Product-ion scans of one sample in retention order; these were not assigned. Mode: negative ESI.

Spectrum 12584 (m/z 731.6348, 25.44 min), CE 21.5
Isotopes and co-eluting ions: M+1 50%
Ion m/z;Abund
69.879;216
83.911;16
118.109;20
316.126;22
687.645;51
720.541;24
731.635;999

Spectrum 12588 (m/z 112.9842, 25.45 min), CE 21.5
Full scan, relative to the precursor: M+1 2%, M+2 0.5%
Ion m/z;Abund
68.994;999
112.984;109

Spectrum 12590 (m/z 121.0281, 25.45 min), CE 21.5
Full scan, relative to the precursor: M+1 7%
Ion m/z;Abund
51.073;20
82.902;28
121.028;999

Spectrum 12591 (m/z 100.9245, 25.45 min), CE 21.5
Ion m/z;Abund
54.030;29
71.052;166
100.924;999

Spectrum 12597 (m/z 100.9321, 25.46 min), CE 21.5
Ion m/z;Abund
99.924;320
100.925;378
100.932;999
100.944;213

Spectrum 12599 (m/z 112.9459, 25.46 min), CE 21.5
Ion m/z;Abund
68.994;999

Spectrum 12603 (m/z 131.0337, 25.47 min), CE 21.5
Ion m/z;Abund
85.064;457
87.043;722
99.924;464
113.925;999
131.034;369

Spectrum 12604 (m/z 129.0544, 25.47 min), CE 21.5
Ion m/z;Abund
58.260;231
70.654;969
70.658;999
78.708;281
82.497;276
85.028;490
96.464;278
113.353;316

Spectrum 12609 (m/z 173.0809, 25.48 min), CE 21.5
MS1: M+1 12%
Ion m/z;Abund
52.925;60
60.958;58
91.975;61
111.080;679
129.878;217
173.081;999

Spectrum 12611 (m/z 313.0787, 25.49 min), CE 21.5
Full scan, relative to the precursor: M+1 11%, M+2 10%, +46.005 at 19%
Ion m/z;Abund
75.007;96
76.915;44
81.100;36
91.021;999
99.864;44
144.921;47
163.839;59
297.047;55

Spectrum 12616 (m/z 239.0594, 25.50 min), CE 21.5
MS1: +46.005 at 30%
Ion m/z;Abund
195.138;116
206.899;44
206.942;101
223.028;999

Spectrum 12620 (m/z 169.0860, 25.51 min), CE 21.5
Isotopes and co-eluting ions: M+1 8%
Ion m/z;Abund
71.049;93
123.079;54
125.060;52
125.096;999
169.086;373

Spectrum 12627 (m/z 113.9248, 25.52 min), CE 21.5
Ion m/z;Abund
57.033;33
59.049;23
68.994;999
69.998;941
97.930;69
113.925;456

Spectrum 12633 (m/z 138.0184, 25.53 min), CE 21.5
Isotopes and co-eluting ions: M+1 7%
Ion m/z;Abund
70.893;230
108.020;81
138.018;999

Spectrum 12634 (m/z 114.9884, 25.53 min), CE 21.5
Ion m/z;Abund
68.994;784
81.117;54
97.930;170
99.924;999
114.989;96

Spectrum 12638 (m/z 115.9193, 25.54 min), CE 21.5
Ion m/z;Abund
99.924;119
115.919;999

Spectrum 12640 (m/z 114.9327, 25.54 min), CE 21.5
Ion m/z;Abund
68.994;541
69.997;31
97.930;86
98.947;37
99.924;452
114.933;999

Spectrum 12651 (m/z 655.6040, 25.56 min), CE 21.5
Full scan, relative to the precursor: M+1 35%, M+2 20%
Ion m/z;Abund
209.204;34
478.048;42
611.612;52
655.604;999

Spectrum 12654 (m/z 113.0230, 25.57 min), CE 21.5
Ion m/z;Abund
68.994;999

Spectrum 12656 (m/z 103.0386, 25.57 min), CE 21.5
Ion m/z;Abund
57.033;999
59.049;208
103.039;225

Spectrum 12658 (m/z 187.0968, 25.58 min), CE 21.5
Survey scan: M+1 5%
Ion m/z;Abund
50.897;30
59.012;33
115.919;41
125.096;493
142.897;122
143.898;144
158.892;228
159.893;243
169.087;33
187.097;999

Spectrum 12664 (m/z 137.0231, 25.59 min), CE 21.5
Ion m/z;Abund
50.003;228
93.033;864
93.044;437
137.023;999

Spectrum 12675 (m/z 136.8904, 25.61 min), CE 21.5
Ion m/z;Abund
93.033;87
93.044;56
112.855;17
136.890;999

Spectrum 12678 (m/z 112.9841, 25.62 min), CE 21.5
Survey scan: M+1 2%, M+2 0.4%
Ion m/z;Abund
68.994;999
112.984;101

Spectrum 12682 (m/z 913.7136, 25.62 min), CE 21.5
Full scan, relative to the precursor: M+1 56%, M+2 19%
Ion m/z;Abund
72.056;758
111.924;716
151.104;700
243.880;704
439.412;925
539.103;883
570.366;934
686.052;999
698.673;910

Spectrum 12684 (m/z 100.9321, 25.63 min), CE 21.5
Ion m/z;Abund
92.921;18
100.932;999

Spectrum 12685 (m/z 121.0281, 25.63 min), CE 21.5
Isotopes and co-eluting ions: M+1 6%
Ion m/z;Abund
68.923;18
71.054;77
91.873;21
121.028;999

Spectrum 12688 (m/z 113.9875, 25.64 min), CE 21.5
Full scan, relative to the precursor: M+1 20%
Ion m/z;Abund
57.033;33
68.994;999
69.998;876
97.930;46
113.988;181

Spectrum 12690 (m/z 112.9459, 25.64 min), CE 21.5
Ion m/z;Abund
68.994;999

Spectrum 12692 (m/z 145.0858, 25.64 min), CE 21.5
Ion m/z;Abund
83.049;85
99.080;39
99.924;43
100.932;362
101.059;83
101.932;35
115.919;999
116.919;124
116.927;38
145.086;84

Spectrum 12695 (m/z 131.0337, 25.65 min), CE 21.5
Ion m/z;Abund
52.983;312
54.045;246
85.064;366
87.044;999
97.909;262
99.924;296
113.925;748
131.034;474

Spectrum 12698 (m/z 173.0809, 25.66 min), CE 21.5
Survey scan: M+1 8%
Ion m/z;Abund
59.012;72
75.992;54
88.118;54
111.080;595
141.042;58
173.081;999

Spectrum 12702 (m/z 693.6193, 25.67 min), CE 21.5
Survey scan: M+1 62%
Ion m/z;Abund
77.067;21
77.071;57
649.632;52
693.619;999

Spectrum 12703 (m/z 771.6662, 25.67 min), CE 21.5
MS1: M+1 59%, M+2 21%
Ion m/z;Abund
112.984;39
132.840;24
167.173;25
169.951;25
222.044;23
496.547;26
771.666;999

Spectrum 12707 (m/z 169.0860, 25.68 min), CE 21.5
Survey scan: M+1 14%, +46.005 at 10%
Ion m/z;Abund
70.886;253
71.049;71
125.061;48
125.096;999
155.880;41
169.086;267

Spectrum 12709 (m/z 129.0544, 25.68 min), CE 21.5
Ion m/z;Abund
52.984;768
54.060;669
85.028;999

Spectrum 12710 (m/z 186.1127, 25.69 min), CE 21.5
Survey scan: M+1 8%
Ion m/z;Abund
69.993;913
115.945;81
125.096;650
142.897;163
158.045;92
158.892;248
186.112;999

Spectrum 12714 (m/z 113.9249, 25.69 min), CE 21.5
Ion m/z;Abund
59.049;28
68.994;999
69.998;858
97.930;25
108.868;23
113.925;277

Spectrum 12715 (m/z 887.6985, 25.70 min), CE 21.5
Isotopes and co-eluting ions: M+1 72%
Ion m/z;Abund
263.120;812
313.751;797
454.223;799
505.795;804
611.075;851
682.600;999
773.893;978

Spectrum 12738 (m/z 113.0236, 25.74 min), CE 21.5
Ion m/z;Abund
68.994;999

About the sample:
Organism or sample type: Solanum lycopersicum
MS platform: Thermo Q Exactive Plus Orbitrap
Preparation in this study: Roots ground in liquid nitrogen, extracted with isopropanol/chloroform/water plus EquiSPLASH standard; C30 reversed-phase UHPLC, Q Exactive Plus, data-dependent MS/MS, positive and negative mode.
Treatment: hypoxia (48 h waterlogging)
Strain: Moneymaker
Method: C30 reversed phase, negative mode
Extract: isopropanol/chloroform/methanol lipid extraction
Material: roots
Study: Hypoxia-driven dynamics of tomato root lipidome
